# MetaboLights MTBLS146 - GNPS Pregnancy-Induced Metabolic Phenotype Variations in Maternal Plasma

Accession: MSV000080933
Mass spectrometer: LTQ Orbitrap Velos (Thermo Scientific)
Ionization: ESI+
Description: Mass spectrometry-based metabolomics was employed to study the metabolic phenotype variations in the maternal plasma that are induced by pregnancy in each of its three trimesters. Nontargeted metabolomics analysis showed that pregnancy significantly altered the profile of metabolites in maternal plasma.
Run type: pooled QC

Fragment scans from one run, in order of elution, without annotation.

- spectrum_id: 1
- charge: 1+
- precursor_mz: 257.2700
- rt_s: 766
peak,m/z,norm. int.
1,88.1174,999
2,89.1081,103
3,97.1227,99
4,100.1105,99
5,102.1156,983
6,116.1296,474
7,130.1595,200
8,144.1409,126
9,158.1651,135
10,172.1887,158
11,186.1708,134
12,200.1796,119
13,214.2212,81
14,239.2078,58
END

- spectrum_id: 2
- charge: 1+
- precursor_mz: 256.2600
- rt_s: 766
peak,m/z,norm. int.
1,81.1069,36
2,88.1097,986
3,93.1247,40
4,102.1336,999
5,114.1036,30
6,116.1385,429
7,125.1252,37
8,130.1655,189
9,144.1554,161
10,149.1222,50
11,158.1698,185
12,200.2217,122
13,238.2805,46
END

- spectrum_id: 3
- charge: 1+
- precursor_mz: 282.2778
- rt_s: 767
peak,m/z,norm. int.
1,125.1664,310
2,149.1935,999
3,156.2020,322
4,163.2027,754
5,184.2232,401
6,191.2108,444
7,195.2065,160
8,198.2551,382
9,209.2670,127
10,219.2538,38
11,239.1414,42
12,240.2997,162
13,250.1180,71
14,272.9158,57
END

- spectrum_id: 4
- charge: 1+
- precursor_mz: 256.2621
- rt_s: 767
peak,m/z,norm. int.
1,74.0682,49
2,85.1052,79
3,88.0990,999
4,93.1108,40
5,97.0902,96
6,100.1148,88
7,102.1338,878
8,116.1078,415
9,130.1355,207
10,135.1073,47
11,144.1300,108
12,158.1272,138
13,172.1628,154
14,238.2599,90
END

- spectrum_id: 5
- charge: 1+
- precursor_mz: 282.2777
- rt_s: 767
peak,m/z,norm. int.
1,121.1355,43
2,135.1462,84
3,137.1785,41
4,149.0930,103
5,151.1750,50
6,163.1798,92
7,165.2111,44
8,177.1613,67
9,184.1805,46
10,191.1699,59
11,198.2018,44
12,212.2317,44
13,247.2969,852
14,265.3054,999
END

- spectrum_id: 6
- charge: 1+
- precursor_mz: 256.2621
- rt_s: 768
peak,m/z,norm. int.
1,74.0448,43
2,79.0590,39
3,83.1144,67
4,88.1045,999
5,116.1329,465
6,121.1027,53
7,130.1679,230
8,149.0914,36
9,158.1425,140
10,172.1881,140
11,186.1591,171
12,213.2403,32
13,214.2357,99
14,238.2502,35
END

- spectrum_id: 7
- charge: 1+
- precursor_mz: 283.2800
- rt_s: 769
peak,m/z,norm. int.
1,95.1129,68
2,109.1495,51
3,111.1487,52
4,128.1476,48
5,135.1359,62
6,136.1591,59
7,137.1488,44
8,149.1597,75
9,150.1377,78
10,163.1705,68
11,164.1741,85
12,178.1788,54
13,213.2322,47
14,248.3100,999
END

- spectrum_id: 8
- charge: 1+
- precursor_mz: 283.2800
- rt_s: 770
peak,m/z,norm. int.
1,97.1281,55
2,111.1332,41
3,114.1490,37
4,128.1421,37
5,142.1394,41
6,150.1199,48
7,163.1620,43
8,164.1471,48
9,177.1744,38
10,191.2309,45
11,213.1902,37
12,248.2892,802
13,265.3234,312
14,266.3154,999
END

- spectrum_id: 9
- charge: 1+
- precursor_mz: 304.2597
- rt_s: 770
peak,m/z,norm. int.
1,202.1724,330
2,211.2247,246
3,229.0304,493
4,245.2527,386
5,247.1788,395
6,251.2126,303
7,261.3039,242
8,275.2070,274
9,285.3507,694
10,286.3153,999
11,295.2035,259
12,300.3462,400
13,301.3481,285
14,302.3643,302
END

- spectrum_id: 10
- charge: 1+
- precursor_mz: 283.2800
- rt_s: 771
peak,m/z,norm. int.
1,109.1276,685
2,114.1474,467
3,128.1187,546
4,135.1376,807
5,137.1777,516
6,142.1765,622
7,149.1612,999
8,150.1779,939
9,164.1841,820
10,178.1851,672
11,184.2376,445
12,185.2150,592
13,191.2386,433
14,192.2186,617
END

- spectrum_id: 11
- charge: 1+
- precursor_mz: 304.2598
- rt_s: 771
peak,m/z,norm. int.
1,203.1357,250
2,243.1789,222
3,245.1725,143
4,251.3018,127
5,259.3116,153
6,272.2228,270
7,274.2519,173
8,285.3578,310
9,286.2678,999
10,294.7390,140
11,295.3648,172
12,300.3048,172
13,301.1121,175
14,302.2307,242
END

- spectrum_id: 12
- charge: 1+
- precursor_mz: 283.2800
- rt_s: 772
peak,m/z,norm. int.
1,95.1154,206
2,97.1139,229
3,111.1428,217
4,135.1520,225
5,136.1397,201
6,149.1373,262
7,150.1625,241
8,163.1930,250
9,164.1681,292
10,185.1739,166
11,213.2193,168
12,227.2212,182
13,247.3007,866
14,265.3315,999
END

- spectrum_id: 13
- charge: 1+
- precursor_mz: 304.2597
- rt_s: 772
peak,m/z,norm. int.
1,163.0249,302
2,202.2188,377
3,203.1543,649
4,204.1902,494
5,229.0496,402
6,245.1975,394
7,247.2463,999
8,259.1726,583
9,260.2440,443
10,272.1700,464
11,286.3592,353
12,289.3366,392
13,300.3596,475
14,301.3158,397
END

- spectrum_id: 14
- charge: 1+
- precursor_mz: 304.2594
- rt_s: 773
peak,m/z,norm. int.
1,203.1971,83
2,218.2564,92
3,228.7512,220
4,233.2005,106
5,254.2453,113
6,258.2573,146
7,268.3073,153
8,272.2166,330
9,274.3148,127
10,285.3118,254
11,286.2957,999
12,287.2936,157
13,295.1217,229
14,296.0115,134
END

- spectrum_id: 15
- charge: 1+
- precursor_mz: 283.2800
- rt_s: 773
peak,m/z,norm. int.
1,95.1212,41
2,114.1437,34
3,135.1675,55
4,149.1541,49
5,150.1768,46
6,156.1988,36
7,163.2118,40
8,164.1667,51
9,178.1614,43
10,184.2258,38
11,192.2051,44
12,213.2264,41
13,227.2628,34
14,266.3347,999
END

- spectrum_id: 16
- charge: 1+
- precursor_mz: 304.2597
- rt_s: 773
peak,m/z,norm. int.
1,177.1967,413
2,203.0962,694
3,205.2146,384
4,220.1652,421
5,221.2694,381
6,228.9882,738
7,234.2197,393
8,247.2018,785
9,249.3096,547
10,259.2446,505
11,272.3172,648
12,286.3258,999
13,287.3463,466
14,293.7206,388
END

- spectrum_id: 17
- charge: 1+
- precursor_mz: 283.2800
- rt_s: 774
peak,m/z,norm. int.
1,112.1288,580
2,128.1495,551
3,135.1318,903
4,136.1661,731
5,137.1801,574
6,139.1708,539
7,142.1542,662
8,150.1855,946
9,164.1774,999
10,178.2187,578
11,184.2047,571
12,185.1973,534
13,199.1999,524
14,227.2878,676
END

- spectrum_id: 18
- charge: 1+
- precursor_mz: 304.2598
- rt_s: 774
peak,m/z,norm. int.
1,163.1337,350
2,175.1085,296
3,193.1517,240
4,203.0999,333
5,207.0775,251
6,219.1675,327
7,233.2208,352
8,247.2325,999
9,248.2044,592
10,258.2635,372
11,260.2624,271
12,261.2029,243
13,272.1707,283
14,286.3044,561
END

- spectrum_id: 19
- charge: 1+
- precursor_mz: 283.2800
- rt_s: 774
peak,m/z,norm. int.
1,95.1233,57
2,111.1439,51
3,125.1616,37
4,128.1313,42
5,135.1527,55
6,142.1766,43
7,149.1573,59
8,150.1735,48
9,163.1913,47
10,164.2124,58
11,178.1599,43
12,192.1775,38
13,213.2242,40
14,266.3216,999
END

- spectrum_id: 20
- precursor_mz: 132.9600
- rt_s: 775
peak,m/z,norm. int.
1,87.0768,35
2,88.9708,958
3,101.0240,999
4,102.0976,117
5,105.0852,72
END

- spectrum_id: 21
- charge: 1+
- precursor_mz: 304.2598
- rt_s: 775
peak,m/z,norm. int.
1,163.0669,268
2,193.0767,256
3,219.1074,278
4,233.2345,405
5,246.2921,246
6,247.1960,555
7,259.2552,278
8,261.2634,316
9,272.2457,411
10,275.2946,268
11,285.3288,455
12,286.2642,999
13,287.3102,311
14,295.0533,303
END

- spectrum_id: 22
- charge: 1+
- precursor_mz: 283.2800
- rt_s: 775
peak,m/z,norm. int.
1,109.1492,716
2,121.1563,456
3,123.1635,447
4,128.1617,524
5,137.1790,451
6,149.1663,999
7,150.1664,616
8,151.2003,419
9,163.1890,756
10,164.2132,763
11,170.1744,458
12,191.2096,440
13,199.2170,467
14,227.2827,437
END

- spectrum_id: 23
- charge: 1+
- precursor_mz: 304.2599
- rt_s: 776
peak,m/z,norm. int.
1,203.2003,543
2,207.1575,591
3,221.1983,421
4,228.9578,630
5,233.2551,527
6,247.1962,999
7,249.2532,410
8,258.1668,405
9,259.2595,563
10,261.1859,438
11,287.2294,408
12,299.2833,485
13,301.2387,825
14,304.2591,920
END

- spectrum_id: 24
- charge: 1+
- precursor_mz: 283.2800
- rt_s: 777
peak,m/z,norm. int.
1,95.1300,56
2,111.1366,43
3,114.1541,43
4,128.1696,38
5,135.1744,47
6,136.1499,37
7,149.1425,54
8,163.1669,42
9,164.1985,58
10,177.1605,40
11,185.1929,35
12,192.1750,40
13,265.3331,270
14,266.3202,999
END

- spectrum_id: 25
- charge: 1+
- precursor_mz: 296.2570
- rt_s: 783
peak,m/z,norm. int.
1,239.2442,122
2,240.2200,132
3,251.2089,228
4,252.2495,198
5,253.1605,198
6,254.1855,197
7,261.3183,147
8,264.1893,533
9,265.1053,148
10,266.2375,179
11,267.2026,254
12,269.1372,394
13,279.3510,999
14,280.3297,200
END

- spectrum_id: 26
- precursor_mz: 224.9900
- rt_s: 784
peak,m/z,norm. int.
1,167.0342,109
2,168.1517,120
3,180.9473,456
4,193.0038,44
5,194.9886,216
6,196.9368,999
7,207.1237,38
END

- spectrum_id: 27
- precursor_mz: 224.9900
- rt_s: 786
peak,m/z,norm. int.
1,166.9754,104
2,168.1258,109
3,180.9910,412
4,193.0778,40
5,194.9285,208
6,196.9579,999
7,197.9067,30
8,207.1104,35
END

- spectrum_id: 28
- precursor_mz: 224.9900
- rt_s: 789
peak,m/z,norm. int.
1,166.9958,98
2,168.1347,122
3,181.0288,427
4,193.1627,45
5,194.9877,177
6,196.9649,999
7,207.2075,33
END

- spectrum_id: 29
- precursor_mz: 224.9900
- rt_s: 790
peak,m/z,norm. int.
1,167.0180,127
2,168.1299,122
3,180.9987,433
4,183.1337,34
5,193.1243,49
6,194.9738,226
7,196.9722,999
8,207.0925,42
END

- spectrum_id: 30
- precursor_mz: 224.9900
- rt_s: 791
peak,m/z,norm. int.
1,167.0660,84
2,168.1460,157
3,180.9723,447
4,192.9890,84
5,194.9350,230
6,196.9726,999
7,198.0332,34
8,207.1613,30
END

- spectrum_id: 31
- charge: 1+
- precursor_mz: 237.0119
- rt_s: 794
peak,m/z,norm. int.
1,177.0818,57
2,179.0281,100
3,193.0149,999
4,194.0029,46
5,204.9597,436
6,207.0474,341
7,208.1461,43
8,209.0215,677
9,210.1435,36
10,219.2240,53
11,222.9255,61
END

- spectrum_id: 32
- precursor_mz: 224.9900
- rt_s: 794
peak,m/z,norm. int.
1,166.9984,95
2,168.1547,131
3,181.0059,454
4,193.0649,66
5,195.0187,228
6,196.9273,999
7,207.1892,47
END

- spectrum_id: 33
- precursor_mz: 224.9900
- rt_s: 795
peak,m/z,norm. int.
1,167.0409,115
2,168.1454,131
3,180.9784,443
4,193.0435,63
5,194.9626,226
6,196.9333,999
7,207.1426,47
END

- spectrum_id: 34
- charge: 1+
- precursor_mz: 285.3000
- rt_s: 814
peak,m/z,norm. int.
1,88.1220,999
2,93.1140,77
3,100.1289,113
4,116.1401,598
5,121.1550,99
6,130.1392,248
7,135.1724,96
8,144.1589,192
9,158.1870,208
10,172.1873,240
11,186.1775,276
12,200.2100,257
13,214.2503,279
14,242.2999,152
END

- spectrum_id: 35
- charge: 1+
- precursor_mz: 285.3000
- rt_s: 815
peak,m/z,norm. int.
1,88.1129,914
2,93.1300,71
3,102.1205,999
4,107.1295,86
5,116.1546,519
6,121.1333,80
7,130.1659,236
8,135.1715,76
9,144.1433,192
10,158.1914,202
11,172.1863,223
12,186.2108,248
13,200.2301,250
14,214.2429,230
END

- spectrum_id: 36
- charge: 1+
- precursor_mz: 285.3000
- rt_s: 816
peak,m/z,norm. int.
1,102.1358,999
2,107.1363,85
3,111.1427,72
4,121.1511,73
5,130.1666,245
6,135.1413,85
7,144.1786,188
8,158.2068,202
9,163.1837,52
10,172.1988,214
11,186.2130,268
12,200.2256,248
13,214.2630,254
14,228.2845,168
END

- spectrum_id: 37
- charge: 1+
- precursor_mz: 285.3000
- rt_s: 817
peak,m/z,norm. int.
1,88.0992,923
2,95.1228,100
3,100.1206,98
4,102.1297,999
5,116.1490,541
6,130.1437,265
7,144.1230,190
8,158.1900,190
9,172.1991,224
10,186.1965,240
11,200.1744,259
12,214.2381,287
13,228.2354,214
14,242.2689,123
END

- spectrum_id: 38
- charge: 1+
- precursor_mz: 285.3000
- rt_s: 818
peak,m/z,norm. int.
1,107.1375,147
2,116.1291,999
3,121.1107,127
4,130.1664,433
5,144.1636,334
6,149.1627,132
7,158.1973,306
8,163.1418,63
9,172.2059,355
10,186.1829,451
11,200.1972,439
12,214.2469,450
13,242.2952,222
14,256.2650,74
END

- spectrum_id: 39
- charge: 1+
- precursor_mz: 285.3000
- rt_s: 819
peak,m/z,norm. int.
1,88.1134,999
2,111.1341,82
3,114.1228,68
4,121.1297,83
5,130.1745,284
6,135.1511,110
7,144.1845,193
8,149.1846,77
9,158.1953,211
10,172.1984,213
11,186.2091,249
12,200.2367,271
13,201.1678,31
14,214.2592,264
END

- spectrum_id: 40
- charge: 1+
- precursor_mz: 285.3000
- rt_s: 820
peak,m/z,norm. int.
1,88.0864,911
2,97.1007,145
3,100.0848,113
4,102.1171,999
5,116.0964,520
6,130.1257,231
7,135.1281,107
8,158.1450,180
9,172.1772,189
10,186.1493,258
11,200.1744,238
12,214.2235,267
13,228.2317,176
14,242.2739,100
END

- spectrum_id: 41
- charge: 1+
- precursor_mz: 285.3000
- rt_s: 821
peak,m/z,norm. int.
1,88.1146,977
2,97.1260,150
3,102.1148,999
4,116.1255,555
5,130.1357,253
6,135.1755,88
7,144.1526,184
8,158.1987,190
9,172.1862,256
10,186.1705,236
11,200.2081,236
12,214.2449,260
13,228.2349,154
14,242.2953,111
END

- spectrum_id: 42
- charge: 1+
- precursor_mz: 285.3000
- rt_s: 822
peak,m/z,norm. int.
1,93.1020,114
2,103.1251,145
3,114.1336,114
4,116.1521,999
5,121.1529,171
6,130.1391,478
7,135.1201,151
8,144.1424,345
9,158.1838,359
10,186.1942,469
11,187.1687,99
12,214.2508,435
13,228.2726,419
14,242.3009,216
END

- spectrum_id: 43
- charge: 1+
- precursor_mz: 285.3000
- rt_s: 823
peak,m/z,norm. int.
1,83.1148,189
2,91.1254,125
3,100.1380,306
4,111.1507,289
5,114.1360,245
6,135.1410,259
7,163.2094,154
8,172.1847,873
9,186.2306,863
10,187.1963,134
11,200.2375,999
12,215.2564,152
13,228.2643,613
14,229.2694,114
END

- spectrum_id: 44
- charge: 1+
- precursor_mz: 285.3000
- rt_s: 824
peak,m/z,norm. int.
1,97.1246,156
2,100.1313,81
3,102.1319,999
4,107.1014,95
5,116.1523,557
6,130.1631,228
7,144.1288,200
8,158.1646,160
9,172.1671,186
10,186.1899,238
11,200.1805,233
12,214.2401,267
13,228.2496,182
14,242.2794,130
END

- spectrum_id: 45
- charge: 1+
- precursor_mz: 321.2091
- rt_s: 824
peak,m/z,norm. int.
1,105.0151,608
2,107.0255,480
3,109.0683,469
4,119.0337,756
5,121.0514,516
6,133.0409,542
7,135.0448,528
8,137.0394,560
9,191.1561,608
10,193.1182,999
11,217.1260,551
12,223.0970,814
13,303.3285,463
14,319.2648,552
END

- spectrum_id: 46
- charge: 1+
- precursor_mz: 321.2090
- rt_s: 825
peak,m/z,norm. int.
1,105.0259,642
2,107.0586,534
3,109.0411,524
4,119.0176,718
5,121.0363,517
6,133.1197,446
7,135.1195,454
8,137.0798,538
9,179.1108,462
10,191.0945,611
11,193.0555,999
12,223.0968,704
13,303.2943,423
14,319.1970,621
END

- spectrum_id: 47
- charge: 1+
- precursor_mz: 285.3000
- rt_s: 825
peak,m/z,norm. int.
1,86.1185,169
2,89.1023,211
3,103.1168,241
4,121.1410,318
5,130.1690,999
6,135.1699,345
7,149.1627,290
8,158.2078,741
9,172.1961,831
10,186.2214,992
11,200.2074,973
12,201.2499,166
13,214.2600,969
14,229.2611,191
END

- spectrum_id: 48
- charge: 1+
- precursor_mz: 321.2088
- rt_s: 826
peak,m/z,norm. int.
1,105.0355,614
2,107.0359,548
3,109.0633,539
4,119.0397,545
5,121.0425,459
6,123.0747,453
7,133.0391,512
8,135.0340,455
9,137.1098,450
10,191.0907,661
11,193.1297,999
12,217.1452,433
13,223.1286,780
14,319.3032,538
END

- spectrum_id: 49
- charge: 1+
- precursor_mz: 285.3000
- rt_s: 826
peak,m/z,norm. int.
1,83.1086,199
2,100.1224,328
3,103.0877,190
4,114.1551,225
5,117.1319,159
6,121.1553,290
7,135.1417,355
8,144.1829,717
9,149.1953,250
10,158.1882,702
11,186.2188,999
12,200.2231,848
13,214.2725,997
14,215.2426,155
END

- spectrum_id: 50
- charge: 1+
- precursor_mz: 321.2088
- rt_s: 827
peak,m/z,norm. int.
1,95.0575,372
2,105.0449,631
3,107.0449,522
4,109.0367,490
5,119.0467,691
6,121.1413,374
7,133.0391,367
8,135.0856,404
9,137.1022,499
10,191.1276,554
11,193.1107,999
12,217.1409,426
13,223.1682,640
14,319.2942,515
END

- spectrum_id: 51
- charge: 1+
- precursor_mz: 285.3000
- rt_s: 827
peak,m/z,norm. int.
1,88.1220,999
2,93.1173,87
3,100.1269,110
4,111.1439,94
5,130.1689,273
6,135.1539,106
7,144.1844,215
8,158.1522,206
9,172.1846,227
10,186.2267,269
11,200.2216,305
12,214.2512,306
13,228.2829,224
14,242.2837,121
END

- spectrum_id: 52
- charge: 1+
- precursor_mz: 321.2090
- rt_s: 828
peak,m/z,norm. int.
1,105.0561,735
2,107.0798,592
3,109.0776,612
4,119.0485,636
5,123.1439,425
6,133.0454,474
7,135.0828,497
8,137.1104,459
9,151.1487,403
10,191.0834,605
11,193.1140,999
12,223.1065,798
13,303.2602,514
14,319.3047,570
END

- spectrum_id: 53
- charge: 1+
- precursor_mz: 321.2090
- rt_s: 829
peak,m/z,norm. int.
1,105.0346,817
2,107.0550,617
3,109.0961,625
4,119.0511,784
5,121.0327,536
6,133.1038,569
7,135.0745,581
8,137.1519,593
9,179.1457,555
10,191.1109,707
11,193.1137,999
12,217.1557,599
13,223.1232,890
14,319.2816,704
END

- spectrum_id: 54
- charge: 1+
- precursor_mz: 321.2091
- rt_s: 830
peak,m/z,norm. int.
1,105.0471,640
2,107.0299,491
3,109.0643,426
4,119.0575,532
5,121.1368,467
6,133.0378,411
7,137.0482,484
8,191.0755,446
9,193.0879,999
10,217.1058,422
11,223.1006,679
12,289.1128,361
13,303.2986,463
14,319.2619,503
END

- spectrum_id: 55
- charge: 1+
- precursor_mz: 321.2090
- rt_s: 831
peak,m/z,norm. int.
1,105.0290,678
2,107.0187,478
3,109.0661,411
4,119.1156,622
5,121.0552,521
6,133.0388,441
7,135.1451,493
8,137.0983,484
9,151.1828,435
10,179.1104,404
11,191.1058,513
12,193.1324,999
13,223.1040,629
14,319.2981,503
END

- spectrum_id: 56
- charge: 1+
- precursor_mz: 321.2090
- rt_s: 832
peak,m/z,norm. int.
1,95.0627,397
2,105.0695,626
3,107.0911,464
4,109.1120,475
5,119.0655,645
6,121.0946,456
7,133.0744,486
8,135.0720,402
9,137.0561,550
10,191.0983,591
11,193.1099,999
12,223.1468,729
13,303.2457,421
14,319.3350,495
END

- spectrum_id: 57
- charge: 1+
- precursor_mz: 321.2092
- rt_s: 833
peak,m/z,norm. int.
1,105.0303,572
2,107.0484,471
3,109.0539,383
4,119.0512,609
5,121.0710,375
6,133.0647,423
7,135.0982,436
8,137.0737,476
9,179.1839,415
10,191.0777,548
11,193.1237,999
12,223.1278,555
13,303.3289,416
14,319.2879,539
END

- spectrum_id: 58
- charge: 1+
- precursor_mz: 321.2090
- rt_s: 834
peak,m/z,norm. int.
1,105.0609,712
2,107.0899,642
3,109.0406,508
4,119.0418,685
5,121.0766,511
6,133.0501,486
7,137.1399,491
8,179.1344,436
9,191.0898,588
10,193.1191,999
11,223.1159,698
12,289.1922,450
13,303.3066,483
14,319.2742,669
END

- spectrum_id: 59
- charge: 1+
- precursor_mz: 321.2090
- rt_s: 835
peak,m/z,norm. int.
1,105.0612,684
2,107.0597,496
3,109.1193,485
4,119.0649,596
5,121.0568,488
6,133.0609,526
7,135.0840,448
8,137.1046,494
9,149.0743,438
10,191.1039,677
11,193.1456,999
12,223.1284,769
13,289.1587,436
14,319.3398,607
END

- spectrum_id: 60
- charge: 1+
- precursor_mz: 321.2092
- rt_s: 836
peak,m/z,norm. int.
1,105.0442,561
2,107.0521,511
3,109.1009,443
4,119.0533,513
5,121.0396,438
6,133.0722,390
7,135.0999,434
8,137.0597,463
9,179.1200,385
10,191.1064,480
11,193.1237,999
12,223.1421,682
13,289.1885,420
14,319.3111,454
END

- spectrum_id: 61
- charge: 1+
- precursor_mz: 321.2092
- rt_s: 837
peak,m/z,norm. int.
1,105.0554,665
2,107.0871,634
3,109.0758,576
4,119.0709,679
5,133.0836,558
6,135.0967,450
7,137.1151,655
8,179.1062,476
9,191.1468,739
10,193.1312,999
11,217.2319,463
12,223.1475,901
13,289.2280,545
14,319.3443,635
END

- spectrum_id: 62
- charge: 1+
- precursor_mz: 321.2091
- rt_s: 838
peak,m/z,norm. int.
1,105.0458,598
2,107.0253,433
3,109.0719,486
4,119.0014,580
5,121.0229,433
6,133.0501,435
7,135.0382,400
8,137.0847,470
9,191.0944,604
10,193.0882,999
11,223.1035,661
12,289.2334,391
13,303.2181,456
14,319.2998,453
END

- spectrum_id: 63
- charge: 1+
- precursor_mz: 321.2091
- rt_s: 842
peak,m/z,norm. int.
1,105.0329,797
2,107.0894,553
3,109.0747,499
4,119.0232,604
5,121.0592,492
6,133.0370,470
7,135.0384,475
8,137.0629,519
9,179.0916,508
10,191.0791,675
11,193.0832,999
12,223.1296,757
13,289.1267,620
14,319.2757,611
END

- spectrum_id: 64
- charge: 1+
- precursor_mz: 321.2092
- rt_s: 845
peak,m/z,norm. int.
1,105.0511,638
2,107.0891,598
3,109.0696,443
4,119.0459,647
5,133.0517,408
6,137.0590,518
7,179.0646,421
8,191.0977,595
9,193.1069,999
10,217.1523,443
11,223.0929,622
12,289.2059,564
13,303.3539,513
14,319.3103,539
END

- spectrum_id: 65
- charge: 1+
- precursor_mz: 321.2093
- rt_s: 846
peak,m/z,norm. int.
1,105.0670,640
2,107.0720,576
3,119.1108,572
4,123.0840,424
5,133.0656,483
6,137.1189,493
7,151.1183,481
8,179.1028,431
9,191.0935,477
10,193.1296,999
11,223.1381,783
12,289.1266,577
13,303.2944,517
14,319.2911,549
END

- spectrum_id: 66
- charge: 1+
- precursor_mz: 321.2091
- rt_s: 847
peak,m/z,norm. int.
1,95.0988,369
2,105.0523,549
3,107.0377,471
4,109.0566,357
5,119.0392,583
6,121.0761,371
7,133.0524,449
8,137.0497,468
9,191.0975,632
10,193.1038,999
11,223.1081,641
12,289.0794,522
13,303.2979,502
14,319.2897,426
END

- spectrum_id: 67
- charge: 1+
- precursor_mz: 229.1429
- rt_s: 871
peak,m/z,norm. int.
1,111.1240,63
2,129.1032,375
3,141.1334,47
4,147.0969,440
5,187.1858,46
6,193.1295,115
7,197.0406,87
8,199.0296,69
9,201.0987,45
10,211.1715,999
END

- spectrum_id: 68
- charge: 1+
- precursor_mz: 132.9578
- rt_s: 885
peak,m/z,norm. int.
1,87.1018,105
2,88.0598,44
3,89.0032,999
4,90.0713,39
5,101.0301,821
6,105.0660,91
END

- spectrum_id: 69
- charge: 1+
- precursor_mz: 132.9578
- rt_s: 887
peak,m/z,norm. int.
1,86.1070,62
2,87.0472,131
3,88.0289,52
4,88.9419,999
5,101.0407,907
6,105.0887,113
END

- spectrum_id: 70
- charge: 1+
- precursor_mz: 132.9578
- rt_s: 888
peak,m/z,norm. int.
1,87.0532,75
2,88.1091,37
3,89.0044,999
4,101.0473,809
5,105.0719,109
END

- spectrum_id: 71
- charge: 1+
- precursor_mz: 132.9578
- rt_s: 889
peak,m/z,norm. int.
1,87.0954,93
2,88.0552,57
3,89.0150,999
4,101.0311,841
5,105.1396,101
END

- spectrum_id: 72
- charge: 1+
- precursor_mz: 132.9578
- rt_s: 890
peak,m/z,norm. int.
1,87.1089,127
2,88.0724,49
3,88.9596,999
4,90.0820,36
5,91.0872,39
6,101.0349,835
7,105.0823,78
8,115.1244,37
END

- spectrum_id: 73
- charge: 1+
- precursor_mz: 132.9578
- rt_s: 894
peak,m/z,norm. int.
1,86.1112,53
2,87.0327,103
3,88.9767,999
4,101.0363,815
5,103.1153,32
END

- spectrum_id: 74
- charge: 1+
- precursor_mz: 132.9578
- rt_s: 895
peak,m/z,norm. int.
1,87.0368,111
2,88.0441,62
3,88.9590,999
4,89.9704,33
5,101.0084,743
6,105.0105,122
7,115.0673,32
END

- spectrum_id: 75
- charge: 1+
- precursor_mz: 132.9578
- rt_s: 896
peak,m/z,norm. int.
1,88.0531,54
2,88.9837,999
3,91.1038,33
4,101.0533,787
5,105.0992,87
6,115.0569,37
7,119.0268,37
END

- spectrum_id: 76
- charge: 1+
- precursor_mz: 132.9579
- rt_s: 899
peak,m/z,norm. int.
1,88.0620,43
2,89.0184,999
3,101.0600,761
4,103.0703,34
5,105.0880,90
END

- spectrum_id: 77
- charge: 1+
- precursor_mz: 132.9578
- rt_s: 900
peak,m/z,norm. int.
1,86.1017,69
2,87.0938,110
3,88.9872,999
4,101.0274,693
5,105.1258,74
END

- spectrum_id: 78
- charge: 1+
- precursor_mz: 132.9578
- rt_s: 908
peak,m/z,norm. int.
1,86.0889,69
2,87.0704,130
3,88.0835,56
4,88.9528,999
5,89.9748,49
6,91.0987,36
7,101.0167,762
8,105.1038,65
END

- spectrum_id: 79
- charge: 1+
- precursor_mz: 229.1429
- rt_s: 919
peak,m/z,norm. int.
1,111.1135,76
2,129.1022,379
3,141.1828,32
4,147.0884,453
5,193.1140,114
6,197.0402,115
7,199.0317,63
8,211.1330,999
END

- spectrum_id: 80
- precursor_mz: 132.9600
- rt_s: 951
peak,m/z,norm. int.
1,86.1169,40
2,86.9870,102
3,88.0532,35
4,88.9338,999
5,101.0203,489
6,105.0007,53
END

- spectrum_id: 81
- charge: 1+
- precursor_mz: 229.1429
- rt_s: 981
peak,m/z,norm. int.
1,111.0855,72
2,129.1025,348
3,141.1035,46
4,147.0706,447
5,183.0243,35
6,185.0283,31
7,193.1331,137
8,197.0201,88
9,198.9619,45
10,211.1110,999
END

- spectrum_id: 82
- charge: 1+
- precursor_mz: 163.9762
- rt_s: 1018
peak,m/z,norm. int.
1,118.0295,186
2,131.9865,999
3,133.0885,33
4,134.0051,475
5,136.0293,33
END

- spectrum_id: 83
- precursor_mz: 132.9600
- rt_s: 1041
peak,m/z,norm. int.
1,87.1085,100
2,89.0117,999
3,90.0717,34
4,101.0719,292
5,105.1303,46
6,115.0220,34
END

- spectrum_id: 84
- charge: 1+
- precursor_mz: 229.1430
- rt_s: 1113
peak,m/z,norm. int.
1,111.1028,77
2,129.1040,395
3,141.1171,39
4,147.0707,450
5,193.1069,132
6,197.0185,81
7,199.0781,33
8,211.1066,999
END

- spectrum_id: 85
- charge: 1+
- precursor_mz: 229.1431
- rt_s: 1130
peak,m/z,norm. int.
1,83.1124,60
2,101.1249,40
3,111.0700,88
4,129.1032,392
5,141.0752,43
6,147.0645,475
7,193.1139,135
8,196.9898,74
9,211.1025,999
10,211.7643,36
END

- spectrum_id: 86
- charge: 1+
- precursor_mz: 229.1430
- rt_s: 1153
peak,m/z,norm. int.
1,101.1188,33
2,111.1343,89
3,129.1036,389
4,141.1487,39
5,147.0897,410
6,193.0851,94
7,197.0253,50
8,211.1487,999
END

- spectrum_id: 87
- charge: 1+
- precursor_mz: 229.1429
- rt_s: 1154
peak,m/z,norm. int.
1,111.0829,76
2,129.1003,398
3,141.1093,36
4,147.0753,410
5,193.1192,117
6,197.1266,53
7,211.1511,999
END
